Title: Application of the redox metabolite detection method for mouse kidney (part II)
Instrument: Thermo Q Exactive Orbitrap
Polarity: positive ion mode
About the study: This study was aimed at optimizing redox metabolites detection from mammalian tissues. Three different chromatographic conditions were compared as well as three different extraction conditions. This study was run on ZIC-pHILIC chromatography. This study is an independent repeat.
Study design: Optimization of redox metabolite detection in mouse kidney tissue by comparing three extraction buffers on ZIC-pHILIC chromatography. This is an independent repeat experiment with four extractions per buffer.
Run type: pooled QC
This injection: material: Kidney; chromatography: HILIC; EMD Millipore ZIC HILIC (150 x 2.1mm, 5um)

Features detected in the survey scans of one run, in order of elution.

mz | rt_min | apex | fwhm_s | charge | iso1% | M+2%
244.111 | 6.91 | 6.8e4 | 16 | - | - | -
338.341 | 6.91 | 6.4e4 | 99 | - | - | -
362.209 | 6.91 | 3.8e4 | 24 | - | - | -
146.045 | 6.91 | 3.6e4 | 19 | - | - | -
159.157 | 6.91 | 3.4e4 | 16 | - | - | -
160.097 | 6.93 | 2.2e5 | 19 | - | - | -
176.992 | 6.93 | 2.0e5 | 19 | - | - | -
175.071 | 6.93 | 1.7e5 | 18 | - | - | -
158.045 | 6.93 | 8.2e4 | 18 | - | - | -
200.068 | 6.93 | 7.8e4 | 18 | - | - | -
198.974 | 6.96 | 2.3e5 | 19 | - | - | -
98.984 | 6.96 | 5.5e4 | 45 | - | - | -
118.090 | 6.96 | 5.0e4 | 12 | - | - | -
336.105 | 6.96 | 3.9e4 | 31 | - | - | -
214.948 | 6.96 | 3.6e4 | 15 | - | - | -
170.100 | 6.98 | 1.5e5 | 16 | - | - | -
217.107 | 6.98 | 3.4e4 | 28 | - | - | -
128.953 | 7.01 | 3.4e5 | 94 | - | - | -
273.048 | 7.01 | 1.9e5 | 22 | - | - | -
280.150 | 7.01 | 1.8e5 | 19 | - | - | -
198.124 | 7.01 | 5.4e4 | 21 | - | - | -
129.102 | 7.01 | 5.0e4 | 21 | - | - | -
126.103 | 7.01 | 4.8e4 | 51 | - | - | -
188.054 | 7.01 | 4.7e4 | 18 | - | - | -
202.043 | 7.01 | 4.1e4 | 15 | - | - | -
166.072 | 7.03 | 4.1e5 | 27 | - | - | -
257.074 | 7.03 | 4.0e5 | 19 | 1 | 11 | -
171.090 | 7.03 | 3.4e5 | 19 | - | - | -
177.087 | 7.03 | 2.8e5 | 19 | - | - | -
267.038 | 7.03 | 2.5e5 | 21 | - | - | -
192.074 | 7.03 | 2.3e5 | 18 | - | - | -
616.177 | 7.03 | 2.0e5 | 96 | - | - | -
481.058 | 7.03 | 1.4e5 | 18 | - | - | -
269.034 | 7.03 | 1.1e5 | 21 | - | - | -
217.118 | 7.03 | 1.0e5 | 31 | - | - | -
168.066 | 7.03 | 6.9e4 | 46 | - | - | -
395.097 | 7.03 | 6.8e4 | 13 | - | - | -
173.056 | 7.03 | 6.0e4 | 51 | - | - | -
235.092 | 7.03 | 6.0e4 | 18 | - | - | -
243.170 | 7.03 | 5.8e4 | 7 | - | - | -
96.068 | 7.03 | 5.5e4 | 19 | - | - | -
306.181 | 7.03 | 5.0e4 | 25 | - | - | -
205.086 | 7.03 | 4.9e4 | 61 | - | - | -
180.159 | 7.03 | 4.5e4 | 84 | - | - | -
318.154 | 7.03 | 4.2e4 | 18 | - | - | -
81.045 | 7.03 | 4.2e4 | 10 | - | - | -
84.044 | 7.03 | 4.0e4 | 12 | - | - | -
100.039 | 7.03 | 4.0e4 | 25 | - | - | -
74.060 | 7.03 | 3.7e4 | 30 | - | - | -
223.049 | 7.03 | 3.5e4 | 9 | - | - | -
162.050 | 7.06 | 5.2e4 | 16 | - | - | -
234.134 | 7.06 | 4.5e4 | 31 | - | - | -
229.216 | 7.06 | 4.5e4 | 82 | - | - | -
376.060 | 7.06 | 4.3e4 | 18 | - | - | -
109.076 | 7.08 | 5.2e4 | 13 | - | - | -
124.100 | 7.11 | 3.4e5 | 16 | - | - | -
125.090 | 7.11 | 7.7e4 | 25 | - | - | -
160.133 | 7.11 | 6.0e4 | 22 | - | - | -
399.347 | 7.11 | 5.5e4 | 93 | - | - | -
170.033 | 7.11 | 5.5e4 | 15 | - | - | -
77.091 | 7.11 | 5.1e4 | 7 | - | - | -
350.977 | 7.13 | 3.5e5 | 16 | 1 | 13 | 15
494.090 | 7.13 | 2.7e5 | 22 | 1 | 17 | -
176.092 | 7.13 | 1.8e5 | 18 | - | - | -
172.096 | 7.13 | 1.4e5 | 33 | - | - | -
217.154 | 7.13 | 1.2e5 | 22 | - | - | -
216.123 | 7.13 | 9.0e4 | 39 | - | - | -
506.053 | 7.13 | 6.5e4 | 19 | - | - | -
514.978 | 7.13 | 5.8e4 | 16 | - | - | -
354.285 | 7.13 | 5.0e4 | 97 | - | - | -
473.009 | 7.13 | 4.9e4 | 24 | - | - | -
230.175 | 7.13 | 4.8e4 | 87 | - | - | -
226.159 | 7.13 | 4.1e4 | 15 | - | - | -
327.078 | 7.13 | 4.1e4 | 15 | - | - | -
566.111 | 7.13 | 4.0e4 | 6 | - | - | -
256.263 | 7.13 | 3.9e4 | 48 | - | - | -
222.043 | 7.13 | 3.8e4 | 9 | - | - | -
147.047 | 7.13 | 3.4e4 | 10 | - | - | -
288.203 | 7.16 | 1.4e5 | 30 | - | - | -
332.170 | 7.16 | 1.0e5 | 16 | - | - | -
486.989 | 7.16 | 7.1e4 | 18 | - | - | -
310.176 | 7.16 | 5.9e4 | 22 | - | - | -
277.180 | 7.16 | 5.8e4 | 93 | - | - | -
178.986 | 7.16 | 5.4e4 | 94 | - | - | -
146.081 | 7.16 | 4.1e4 | 16 | - | - | -
464.144 | 7.16 | 3.6e4 | 7 | - | - | -
439.101 | 7.18 | 2.5e5 | 16 | - | - | -
492.996 | 7.18 | 1.7e5 | 25 | - | - | -
266.076 | 7.18 | 1.2e5 | 18 | - | - | -
147.076 | 7.18 | 6.5e4 | 21 | - | - | -
280.121 | 7.18 | 5.3e4 | 9 | - | - | -
162.929 | 7.18 | 4.9e4 | 82 | - | - | -
205.101 | 7.18 | 4.0e4 | 15 | - | - | -
263.076 | 7.21 | 1.8e5 | 27 | - | - | -
227.114 | 7.21 | 1.3e5 | 19 | - | - | -
256.048 | 7.21 | 3.9e4 | 13 | - | - | -
808.147 | 7.23 | 2.5e5 | 16 | 1 | 32 | -
472.017 | 7.23 | 1.1e5 | 25 | - | - | -
830.129 | 7.23 | 6.8e4 | 16 | - | - | -
907.116 | 7.23 | 4.9e4 | 10 | - | - | -
87.351 | 7.23 | 4.7e4 | 12 | - | - | -
348.070 | 7.26 | 2.7e5 | 19 | - | - | -
440.105 | 7.26 | 5.8e4 | 13 | - | - | -
245.065 | 7.26 | 4.0e4 | 16 | - | - | -
143.040 | 7.26 | 3.9e4 | 84 | - | - | -
322.055 | 7.28 | 3.0e5 | 25 | - | - | -
457.112 | 7.28 | 1.7e5 | 16 | - | - | -
234.043 | 7.28 | 1.4e5 | 67 | - | - | -
308.134 | 7.28 | 9.6e4 | 25 | - | - | -
260.197 | 7.28 | 4.4e4 | 24 | - | - | -
246.001 | 7.28 | 4.4e4 | 10 | - | - | -
223.064 | 7.28 | 3.7e4 | 34 | - | - | -
664.462 | 7.28 | 3.6e4 | 13 | - | - | -
219.098 | 7.28 | 3.4e4 | 15 | - | - | -
225.072 | 7.31 | 3.3e5 | 24 | - | - | -
885.135 | 7.31 | 3.0e5 | 16 | 1 | 36 | 16
416.146 | 7.31 | 1.2e5 | 15 | - | - | -
116.065 | 7.31 | 8.2e4 | 21 | - | - | -
303.082 | 7.31 | 5.9e4 | 18 | - | - | -
144.029 | 7.31 | 4.0e4 | 19 | - | - | -
127.112 | 7.31 | 3.6e4 | 79 | - | - | -
192.123 | 7.33 | 3.4e5 | 18 | 1 | 10 | -
257.124 | 7.33 | 1.1e5 | 25 | - | - | -
225.087 | 7.33 | 8.4e4 | 22 | - | - | -
314.161 | 7.33 | 5.4e4 | 24 | - | - | -
258.110 | 7.33 | 4.1e4 | 7 | - | - | -
159.157 | 7.33 | 3.6e4 | 13 | - | - | -
230.027 | 7.36 | 1.9e5 | 24 | - | - | -
190.035 | 7.36 | 1.7e5 | 25 | - | - | -
90.091 | 7.36 | 1.5e5 | 27 | - | - | -
116.075 | 7.36 | 9.3e4 | 19 | - | - | -
150.998 | 7.36 | 5.8e4 | 10 | - | - | -
308.091 | 7.36 | 5.1e4 | 13 | - | - | -
327.158 | 7.36 | 4.5e4 | 15 | - | - | -
160.120 | 7.36 | 4.4e4 | 94 | - | - | -
256.263 | 7.36 | 3.7e4 | 9 | - | - | -
308.279 | 7.36 | 3.4e4 | 21 | - | - | -
443.071 | 7.38 | 4.3e4 | 15 | - | - | -
521.381 | 7.38 | 4.1e4 | 15 | - | - | -
253.103 | 7.41 | 1.9e5 | 24 | - | - | -
208.045 | 7.41 | 1.8e5 | 27 | - | - | -
183.078 | 7.41 | 9.9e4 | 103 | - | - | -
121.081 | 7.41 | 9.4e4 | 18 | - | - | -
270.217 | 7.41 | 7.6e4 | 81 | - | - | -
206.102 | 7.41 | 6.1e4 | 15 | - | - | -
146.118 | 7.41 | 5.2e4 | 18 | - | - | -
262.143 | 7.41 | 3.9e4 | 40 | - | - | -
197.154 | 7.41 | 3.9e4 | 16 | - | - | -
336.105 | 7.41 | 3.7e4 | 28 | - | - | -
218.139 | 7.41 | 3.7e4 | 24 | - | - | -
220.178 | 7.41 | 3.5e4 | 13 | - | - | -
114.066 | 7.41 | 3.4e4 | 18 | - | - | -
70.065 | 7.43 | 4.6e5 | 19 | - | - | -
155.043 | 7.43 | 3.5e5 | 16 | - | - | -
206.045 | 7.43 | 2.8e5 | 19 | - | - | -
240.109 | 7.43 | 2.3e5 | 21 | - | - | -
578.064 | 7.43 | 1.6e5 | 13 | - | - | -
291.105 | 7.43 | 1.5e5 | 16 | - | - | -
304.150 | 7.43 | 1.5e5 | 19 | - | - | -
330.141 | 7.43 | 1.3e5 | 19 | - | - | -
90.055 | 7.43 | 1.2e5 | 18 | - | - | -
588.110 | 7.43 | 1.2e5 | 16 | - | - | -
178.119 | 7.43 | 1.1e5 | 18 | - | - | -
117.068 | 7.43 | 1.0e5 | 13 | - | - | -
242.124 | 7.43 | 7.8e4 | 19 | - | - | -
226.045 | 7.43 | 7.5e4 | 19 | - | - | -
323.038 | 7.43 | 7.5e4 | 19 | - | - | -
273.108 | 7.43 | 5.9e4 | 25 | - | - | -
75.076 | 7.43 | 5.7e4 | 18 | - | - | -
600.046 | 7.43 | 5.6e4 | 12 | - | - | -
176.128 | 7.43 | 5.4e4 | 24 | - | - | -
276.126 | 7.43 | 5.0e4 | 12 | - | - | -
458.104 | 7.43 | 4.9e4 | 10 | - | - | -
156.102 | 7.43 | 4.7e4 | 67 | - | - | -
194.154 | 7.43 | 4.0e4 | 27 | - | - | -
158.081 | 7.43 | 3.7e4 | 31 | - | - | -
185.154 | 7.43 | 3.4e4 | 21 | - | - | -
307.065 | 7.46 | 2.1e5 | 18 | - | - | -
115.123 | 7.46 | 1.9e5 | 72 | - | - | -
153.041 | 7.46 | 1.6e5 | 19 | - | - | -
182.190 | 7.46 | 9.8e4 | 45 | - | - | -
293.135 | 7.46 | 8.9e4 | 16 | - | - | -
241.117 | 7.46 | 6.1e4 | 28 | - | - | -
203.139 | 7.46 | 5.7e4 | 13 | - | - | -
204.063 | 7.46 | 5.4e4 | 12 | - | - | -
175.126 | 7.46 | 4.9e4 | 19 | - | - | -
117.959 | 7.46 | 4.8e4 | 85 | - | - | -
159.065 | 7.46 | 4.3e4 | 16 | - | - | -
158.165 | 7.46 | 4.3e4 | 28 | - | - | -
248.027 | 7.46 | 3.6e4 | 9 | - | - | -
221.153 | 7.46 | 3.4e4 | 22 | - | - | -
123.044 | 7.48 | 1.7e5 | 21 | - | - | -
145.099 | 7.48 | 5.4e4 | 21 | - | - | -
396.916 | 7.48 | 3.4e4 | 6 | - | - | -
174.085 | 7.51 | 7.7e4 | 19 | - | - | -
247.092 | 7.51 | 5.2e4 | 18 | - | - | -
156.991 | 7.51 | 4.5e4 | 40 | - | - | -
137.060 | 7.51 | 4.2e4 | 16 | - | - | -
400.887 | 7.51 | 3.8e4 | 7 | - | - | -
91.054 | 7.51 | 3.7e4 | 12 | - | - | -
